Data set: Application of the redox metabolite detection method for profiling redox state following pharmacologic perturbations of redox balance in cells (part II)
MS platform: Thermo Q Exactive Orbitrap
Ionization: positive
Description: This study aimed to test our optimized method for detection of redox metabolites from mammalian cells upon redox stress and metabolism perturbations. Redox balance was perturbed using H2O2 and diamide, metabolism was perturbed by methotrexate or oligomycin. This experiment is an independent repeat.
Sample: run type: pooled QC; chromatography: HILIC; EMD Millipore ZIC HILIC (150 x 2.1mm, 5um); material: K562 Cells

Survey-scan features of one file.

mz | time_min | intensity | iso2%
692.746 | 19.45 | 4.4e4 | -
549.802 | 19.45 | 4.1e4 | -
782.732 | 19.45 | 3.5e4 | -
268.103 | 19.45 | 3.4e4 | -
378.878 | 19.49 | 9.6e4 | -
652.756 | 19.49 | 6.8e4 | -
206.943 | 19.49 | 5.0e4 | -
480.820 | 19.49 | 4.9e4 | -
312.907 | 19.49 | 4.8e4 | -
154.086 | 19.49 | 4.2e4 | -
343.144 | 19.53 | 1.9e5 | -
568.783 | 19.53 | 1.0e5 | -
502.812 | 19.53 | 9.4e4 | -
414.848 | 19.53 | 7.3e4 | -
146.159 | 19.53 | 5.8e4 | -
113.107 | 19.53 | 3.8e4 | -
138.102 | 19.53 | 3.6e4 | -
211.169 | 19.53 | 3.4e4 | -
356.855 | 19.56 | 4.0e5 | -
396.847 | 19.56 | 2.6e5 | -
462.819 | 19.56 | 2.0e5 | -
334.873 | 19.56 | 1.0e5 | -
418.856 | 19.56 | 7.3e4 | -
224.912 | 19.56 | 7.1e4 | -
524.819 | 19.56 | 4.8e4 | -
90.091 | 19.56 | 4.7e4 | -
252.889 | 19.56 | 4.0e4 | -
172.097 | 19.56 | 4.0e4 | -
132.102 | 19.56 | 4.0e4 | -
306.857 | 19.60 | 4.1e5 | -
184.920 | 19.60 | 3.1e5 | -
372.829 | 19.60 | 2.8e5 | -
412.821 | 19.60 | 1.5e5 | -
146.925 | 19.60 | 1.4e5 | -
390.829 | 19.60 | 5.8e4 | -
324.858 | 19.60 | 5.4e4 | -
84.911 | 19.60 | 4.7e4 | -
102.013 | 19.60 | 3.6e4 | -
322.831 | 19.64 | 4.0e5 | -
200.894 | 19.64 | 3.3e5 | -
